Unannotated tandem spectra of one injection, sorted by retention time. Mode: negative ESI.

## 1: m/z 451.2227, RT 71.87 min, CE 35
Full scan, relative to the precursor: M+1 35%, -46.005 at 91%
top [70-100%] | 243.0388
high [30-70%] | 419.3219 407.3813
mid [10-30%] | 228.1468
low [0-10%] | 227.0826 242.0334 405.2245 375.2578

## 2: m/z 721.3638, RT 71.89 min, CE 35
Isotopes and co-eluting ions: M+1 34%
top [70-100%] | 675.2143
mid [10-30%] | 397.2262
low [0-10%] | 703.4225 415.3040

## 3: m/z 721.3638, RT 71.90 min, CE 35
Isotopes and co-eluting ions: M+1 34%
top [70-100%] | 676.2431
high [30-70%] | 675.1697 255.3025
low [0-10%] | 704.5475 416.0054 685.7346 678.6667 465.4453 483.3997 511.4929 703.6592 488.1859 397.4091 391.3959

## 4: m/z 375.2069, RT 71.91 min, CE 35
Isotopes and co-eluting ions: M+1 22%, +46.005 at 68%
top [70-100%] | 209.0413
mid [10-30%] | 357.3321
low [0-10%] | 331.3191

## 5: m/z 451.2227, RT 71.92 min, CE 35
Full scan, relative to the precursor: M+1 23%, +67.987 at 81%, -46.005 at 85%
top [70-100%] | 243.1562
high [30-70%] | 419.3213
mid [10-30%] | 407.2986 228.1276
low [0-10%] | 241.9652 375.2293 227.0721

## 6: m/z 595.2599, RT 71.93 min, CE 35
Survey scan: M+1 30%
top [70-100%] | 353.1492 335.1632
high [30-70%] | 531.1497 301.1987
mid [10-30%] | 283.3105 499.3643 563.7171 551.4091 567.5270 257.2009 576.6266 471.3022 476.4077 535.6151 549.4356 577.6190 575.8169 450.4949
low [0-10%] | 532.9778 561.4490 369.1324 334.0343 293.2858 578.4476 413.3740 545.3591 517.2626 395.3213

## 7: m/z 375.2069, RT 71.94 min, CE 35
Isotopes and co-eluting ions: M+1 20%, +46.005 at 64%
top [70-100%] | 209.0943
mid [10-30%] | 357.2074
low [0-10%] | 331.1924

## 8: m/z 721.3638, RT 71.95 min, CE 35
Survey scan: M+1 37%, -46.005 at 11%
top [70-100%] | 676.2418 255.2188
high [30-70%] | 675.5981 392.1008
mid [10-30%] | 678.7497 704.9731 645.6917 605.8640
low [0-10%] | 661.6457 649.4460 662.2810 703.4753 686.1627 683.5673 398.1885 218.8776 616.4379 481.9243

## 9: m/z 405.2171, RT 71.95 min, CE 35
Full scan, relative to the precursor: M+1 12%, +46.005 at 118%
top [70-100%] | 361.3851
mid [10-30%] | 359.3126
low [0-10%] | 277.2954 341.3772 275.2365 360.4292 387.4589

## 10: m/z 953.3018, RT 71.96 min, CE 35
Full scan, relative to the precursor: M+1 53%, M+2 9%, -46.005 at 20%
top [70-100%] | 815.4134
high [30-70%] | 833.2368
mid [10-30%] | 787.3448
low [0-10%] | 771.2877 789.3220

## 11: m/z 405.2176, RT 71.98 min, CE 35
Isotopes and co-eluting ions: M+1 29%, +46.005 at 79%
top [70-100%] | 361.3847
mid [10-30%] | 359.3048
low [0-10%] | 360.7480 341.3806 387.2714 275.2918

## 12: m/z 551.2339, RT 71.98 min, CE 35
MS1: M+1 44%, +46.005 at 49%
top [70-100%] | 221.9211 456.2342
high [30-70%] | 308.9138 508.3178 203.9037 518.3394
mid [10-30%] | 292.2087 530.1762 256.1340 290.9501 484.2460 533.5922 430.0336 514.3322 534.3919 515.6961 524.4574 344.1172 214.2184 227.1679
low [0-10%] | 463.3403 537.1603 220.9878 506.9062 310.3057 160.9363 259.8056 404.2934

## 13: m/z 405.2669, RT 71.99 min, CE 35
top [70-100%] | 361.2681
mid [10-30%] | 359.1914
low [0-10%] | 341.4123 277.2671 275.3318

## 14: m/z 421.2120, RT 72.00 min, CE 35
top [70-100%] | 377.3500
mid [10-30%] | 359.3309 225.1715
low [0-10%] | 209.1829 375.3158 403.0974 227.1096 325.2671 339.3585

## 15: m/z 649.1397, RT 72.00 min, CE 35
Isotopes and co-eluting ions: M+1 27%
top [70-100%] | 605.1650
mid [10-30%] | 631.5422 275.1516 571.9059
low [0-10%] | 332.9281 627.0148 309.3500 577.2308 587.4677 603.6475 614.0133 495.1094 499.7772 609.7451

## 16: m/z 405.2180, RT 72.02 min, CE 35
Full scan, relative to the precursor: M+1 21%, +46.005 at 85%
top [70-100%] | 361.3060
mid [10-30%] | 359.2610
low [0-10%] | 341.3428 277.2088 275.1495 387.3520

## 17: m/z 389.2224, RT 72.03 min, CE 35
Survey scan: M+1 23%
top [70-100%] | 259.1809 260.2317 346.2478
high [30-70%] | 345.2184 223.1812 372.3790
mid [10-30%] | 224.1205 302.2583 189.1294 262.2741 371.4336 328.3761 190.1276
low [0-10%] | 261.1985 194.0892 212.0027 344.1658 327.3821 373.2646 169.0265 286.1429 374.3379

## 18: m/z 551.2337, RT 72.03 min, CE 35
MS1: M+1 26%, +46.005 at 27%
top [70-100%] | 456.1774
high [30-70%] | 221.8062
mid [10-30%] | 534.1238 516.0851 508.5017 256.9901 454.3985 309.1121 291.0887 406.9730 518.4556 258.2328 310.1072 364.2045
low [0-10%] | 535.4642 520.1693 292.0515 399.9793 499.8281 316.3058 524.8115 263.2000 318.1697 485.1125

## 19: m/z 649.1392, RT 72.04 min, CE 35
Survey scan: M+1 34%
top [70-100%] | 605.4216
mid [10-30%] | 604.7254 630.6097 631.4283 559.0190 309.2191
low [0-10%] | 495.3320 602.4284 572.4275 391.1359 592.8839 617.3112 464.4195 362.1234 609.7482 448.5079 373.3209

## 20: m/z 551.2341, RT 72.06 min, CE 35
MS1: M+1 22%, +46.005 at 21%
top [70-100%] | 309.2422
high [30-70%] | 257.0988 455.3525 507.2299 533.6158
mid [10-30%] | 291.2355 219.8873 515.0809 489.4868 403.2899 499.3589 431.3425 517.3619 389.1712 505.3130
low [0-10%] | 169.1734 202.0509 181.2288 404.9608 447.4957 532.9366 343.0731 397.3901 508.4438 536.2130 195.1134 454.3930 461.2099

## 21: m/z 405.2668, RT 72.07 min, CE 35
top [70-100%] | 361.3167
high [30-70%] | 359.3385
mid [10-30%] | 277.1943 341.3334
low [0-10%] | 387.3599 275.1832 155.0594

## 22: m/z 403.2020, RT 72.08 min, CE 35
top [70-100%] | 359.2563
low [0-10%] | 273.2911

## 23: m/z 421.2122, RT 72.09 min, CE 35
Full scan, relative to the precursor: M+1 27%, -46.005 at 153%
top [70-100%] | 377.4130
mid [10-30%] | 359.2592 376.6717 293.2376 403.3717 357.3382 374.9317
low [0-10%] | 209.1248 225.2372 227.1063 339.1881 325.3347

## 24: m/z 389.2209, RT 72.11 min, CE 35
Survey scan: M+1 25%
top [70-100%] | 223.0616 259.2168
high [30-70%] | 345.2833 371.2737 301.2704
mid [10-30%] | 189.1971
low [0-10%] | 261.2711 327.3745 344.6789 343.2249 231.1903 273.2444 205.1099

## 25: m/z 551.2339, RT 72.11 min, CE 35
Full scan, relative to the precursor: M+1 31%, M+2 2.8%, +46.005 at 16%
top [70-100%] | 309.1526
high [30-70%] | 291.0628
mid [10-30%] | 257.0660 517.2383 507.1580 532.9377 473.2880 455.2537
low [0-10%] | 515.2945 503.4655 469.4053 181.0105 385.1185 351.1243 292.9495 505.3922 361.2627 533.5598 447.3840 421.2253 342.1576 273.0369 437.1956 477.7106 323.1555 429.2665

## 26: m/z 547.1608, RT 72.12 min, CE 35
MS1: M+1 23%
top [70-100%] | 369.1616
high [30-70%] | 325.1943
mid [10-30%] | 353.1270 270.1273 341.2449 177.0899
low [0-10%] | 529.2048 192.0723 192.9460 294.2669 503.3364 310.0911 339.3565 232.9579 329.2457

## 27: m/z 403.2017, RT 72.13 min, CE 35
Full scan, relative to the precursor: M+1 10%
top [70-100%] | 359.2707
mid [10-30%] | 357.2029
low [0-10%] | 315.3939 339.2535 203.1550

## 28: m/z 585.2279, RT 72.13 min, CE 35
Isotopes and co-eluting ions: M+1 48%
top [70-100%] | 541.3182
high [30-70%] | 497.3864
mid [10-30%] | 540.5564
low [0-10%] | 496.6653

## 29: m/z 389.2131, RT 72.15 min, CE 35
top [70-100%] | 223.0412
high [30-70%] | 259.2084 345.3717 301.2620
mid [10-30%] | 371.2443
low [0-10%] | 189.1732 205.1303 261.3106

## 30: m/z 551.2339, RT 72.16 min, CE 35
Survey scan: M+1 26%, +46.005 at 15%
top [70-100%] | 308.9768 291.0654 257.1700
high [30-70%] | 505.1568 507.2214 220.0443 533.2708 455.2866
mid [10-30%] | 473.3307 343.2250 515.2463 517.4053 524.1309 333.0601 181.0425 309.6696 313.3137 273.1356 369.1506 300.7456
low [0-10%] | 445.3958 385.1124 489.4941 467.4167 370.2889 403.4905 274.1136 537.7883

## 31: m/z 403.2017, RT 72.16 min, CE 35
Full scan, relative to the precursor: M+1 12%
top [70-100%] | 359.2607
low [0-10%] | 357.1775 203.1079 273.2076

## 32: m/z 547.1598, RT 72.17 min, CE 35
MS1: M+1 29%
top [70-100%] | 369.1486
high [30-70%] | 325.1699
mid [10-30%] | 192.0733 294.0154 353.0975 270.1064
low [0-10%] | 511.2568 529.2037 177.0308 310.0959 401.3957 340.9811 339.2828 371.1132 283.1644 411.2372 192.9873

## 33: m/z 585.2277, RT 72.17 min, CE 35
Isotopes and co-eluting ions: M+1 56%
top [70-100%] | 541.3585
mid [10-30%] | 497.4747 540.7442

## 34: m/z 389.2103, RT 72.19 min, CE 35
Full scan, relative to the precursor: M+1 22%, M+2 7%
top [70-100%] | 223.0625
high [30-70%] | 345.2844 301.2867
mid [10-30%] | 259.2231 371.2859
low [0-10%] | 205.1043

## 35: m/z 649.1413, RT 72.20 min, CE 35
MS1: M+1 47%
top [70-100%] | 605.3316
mid [10-30%] | 614.1725 590.7468 631.3259 529.3707
low [0-10%] | 451.0193 527.4770 612.8987 604.1761 472.9044 461.3158 647.0751 508.2646 616.1293 447.3392 615.3374 434.2320 602.3976 415.0944 289.2697

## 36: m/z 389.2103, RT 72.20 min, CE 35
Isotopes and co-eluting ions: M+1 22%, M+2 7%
top [70-100%] | 223.0808
high [30-70%] | 224.1334 346.3054
mid [10-30%] | 372.4141 302.3515 345.3323 260.2512 371.3488
low [0-10%] | 205.1604 179.2251

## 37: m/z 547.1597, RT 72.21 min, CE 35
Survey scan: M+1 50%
top [70-100%] | 369.1677
high [30-70%] | 325.1682
mid [10-30%] | 270.0652 191.8968 353.2150
low [0-10%] | 294.0113 500.9503 310.0688 339.0769 511.1085 297.2960 503.3321 161.8794 529.1756 341.3196 447.4196 177.0546 451.0252

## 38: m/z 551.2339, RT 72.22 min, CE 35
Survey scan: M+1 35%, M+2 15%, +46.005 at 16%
top [70-100%] | 456.3441
high [30-70%] | 507.2587 533.6649 514.3209 221.9262
mid [10-30%] | 516.3057 506.0336 291.0066 309.1662 518.2572 343.2358 412.4031 500.4854 489.3356 534.4811
low [0-10%] | 474.4962 182.2002 508.1395 292.3113 318.1243 358.3058 207.7604 415.0016 404.2626 465.9968 199.1407 479.2775 394.3866

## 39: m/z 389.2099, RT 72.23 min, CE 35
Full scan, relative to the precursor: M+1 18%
top [70-100%] | 223.0691
high [30-70%] | 345.2376
mid [10-30%] | 301.3016 371.2956 259.3002
low [0-10%] | 205.0706 179.0750

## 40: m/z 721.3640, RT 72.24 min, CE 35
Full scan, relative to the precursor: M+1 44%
top [70-100%] | 675.2684
mid [10-30%] | 397.3107 255.3063
low [0-10%] | 605.5934

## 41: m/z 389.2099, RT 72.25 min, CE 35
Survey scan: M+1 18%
top [70-100%] | 223.1185
high [30-70%] | 224.1773 346.2961 302.2899 372.3985
mid [10-30%] | 260.2315 259.2406 301.3075 371.4019 345.2281
low [0-10%] | 179.1530 205.1055 262.2748 206.0581

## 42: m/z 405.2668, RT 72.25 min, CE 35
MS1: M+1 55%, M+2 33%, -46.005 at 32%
top [70-100%] | 359.2244 361.2482
mid [10-30%] | 341.4043 387.4279
low [0-10%] | 377.1826

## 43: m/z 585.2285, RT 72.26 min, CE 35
top [70-100%] | 541.2339
high [30-70%] | 497.4280

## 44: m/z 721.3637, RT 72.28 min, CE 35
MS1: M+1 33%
top [70-100%] | 675.1392
mid [10-30%] | 255.1423
low [0-10%] | 397.2411 391.3162 703.2769 690.4103

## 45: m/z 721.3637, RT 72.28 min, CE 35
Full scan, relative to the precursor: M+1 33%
top [70-100%] | 676.3225
high [30-70%] | 675.4815 255.2933
mid [10-30%] | 703.8618 483.4269 398.2884
low [0-10%] | 704.8850 397.2093 686.1634 465.4492 661.6652 392.2733 654.6148 638.2999 683.8926 621.1662

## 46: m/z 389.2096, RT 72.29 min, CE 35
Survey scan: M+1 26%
top [70-100%] | 223.0923
high [30-70%] | 224.0490 302.2523 346.2185
mid [10-30%] | 372.3300 259.2701 345.2125
low [0-10%] | 371.3703 260.3011 206.1717 205.0038

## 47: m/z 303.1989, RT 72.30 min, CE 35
top [70-100%] | 285.2233

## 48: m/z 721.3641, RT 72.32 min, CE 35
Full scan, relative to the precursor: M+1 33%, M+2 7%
top [70-100%] | 675.2690
mid [10-30%] | 397.2649
low [0-10%] | 255.2610

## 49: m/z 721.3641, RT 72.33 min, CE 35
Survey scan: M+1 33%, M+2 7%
top [70-100%] | 676.3227 675.3294
mid [10-30%] | 255.1636 678.0975
low [0-10%] | 397.1841 659.0090 398.0994 392.3289 465.2263 483.9434 248.9577 419.0750

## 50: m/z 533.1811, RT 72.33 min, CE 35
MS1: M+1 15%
top [70-100%] | 473.4508 497.2477 487.4252 472.4036 193.1037
high [30-70%] | 498.3039 433.1739 515.3787 243.9591
mid [10-30%] | 441.3868 496.3925 501.3335 372.3418 516.2296 409.2076 370.4289 325.3145 361.3784 387.2969 403.1622 279.9367 471.4712 302.9454 301.0360 469.9954 489.2745
low [0-10%] | 353.2643 415.3574

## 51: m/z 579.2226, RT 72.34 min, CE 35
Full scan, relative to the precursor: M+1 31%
top [70-100%] | 193.1073
high [30-70%] | 561.2534 519.1920 371.3110 564.2479 535.3065 543.2814 179.0864
mid [10-30%] | 533.4535 517.3597 353.3237 531.2254 415.3247 475.5272 427.2983 370.3210 355.3750 207.0964 177.8986 174.8013 340.3476
low [0-10%] | 536.6586 499.3267 295.2662 460.5160 455.4537 443.4010 483.4751

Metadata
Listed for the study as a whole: Petroselinum crispum, blank sample
Mass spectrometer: LTQ-FT (Thermo Fisher Scientific)
Sample: treatment: cultivation shelf grown, 15N labeled; tissue: root; organism: Petroselinum crispum; cultivar: Paramount
Title: LC-MS analysis of parsley
Accession: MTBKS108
